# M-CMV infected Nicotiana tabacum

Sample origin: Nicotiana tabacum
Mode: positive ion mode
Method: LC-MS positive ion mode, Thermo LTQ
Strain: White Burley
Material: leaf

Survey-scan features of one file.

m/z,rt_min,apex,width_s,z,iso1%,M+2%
166.1,3.01,4.2e4,3,-,-,-
386.5,3.01,2.3e4,3,-,-,-
207.2,3.01,2.0e4,2,-,-,-
148.1,3.01,1.6e4,49,-,-,-
660.2,3.01,1.4e4,2,-,-,-
464.3,3.02,2.9e4,2,1,31,27
308.8,3.02,1.5e4,5,-,-,-
469.3,3.02,1.5e4,2,1,41,-
438.4,3.02,1.2e4,3,-,-,-
427.5,3.02,1.1e4,5,-,-,-
337.0,3.02,1.0e4,2,-,-,-
415.1,3.03,2.3e4,1,-,-,-
220.1,3.03,1.7e4,4,-,-,-
313.2,3.03,1.7e4,2,-,-,-
214.1,3.03,1.2e4,5,-,-,-
324.2,3.03,1.1e4,8,-,-,-
289.2,3.03,8.6e3,5,-,-,-
142.1,3.04,3.6e4,2,-,-,-
559.4,3.04,3.3e4,2,1,35,-
213.1,3.04,2.5e4,3,-,-,-
525.4,3.04,1.7e4,2,-,-,-
437.4,3.04,1.3e4,2,-,-,-
605.4,3.04,1.1e4,2,-,-,-
463.0,3.04,8.9e3,4,-,-,-
443.5,3.04,3.1e4,2,1,33,-
509.3,3.04,2.0e4,2,-,-,-
607.0,3.04,1.6e4,2,1,22,-
351.3,3.04,1.5e4,2,-,-,-
321.2,3.04,1.2e4,2,1,35,-
454.3,3.04,1.1e4,4,-,-,-
312.3,3.04,9.9e3,3,-,-,-
292.3,3.04,9.8e3,7,-,-,-
413.4,3.04,9.7e3,9,-,-,-
442.5,3.04,8.6e3,4,-,-,-
799.1,3.05,3.9e4,2,-,-,-
569.3,3.05,2.3e4,2,1,38,-
227.1,3.05,2.1e4,3,-,-,-
389.2,3.05,1.6e4,6,-,-,-
307.3,3.05,1.3e4,2,-,-,-
794.0,3.05,1.2e4,3,-,-,-
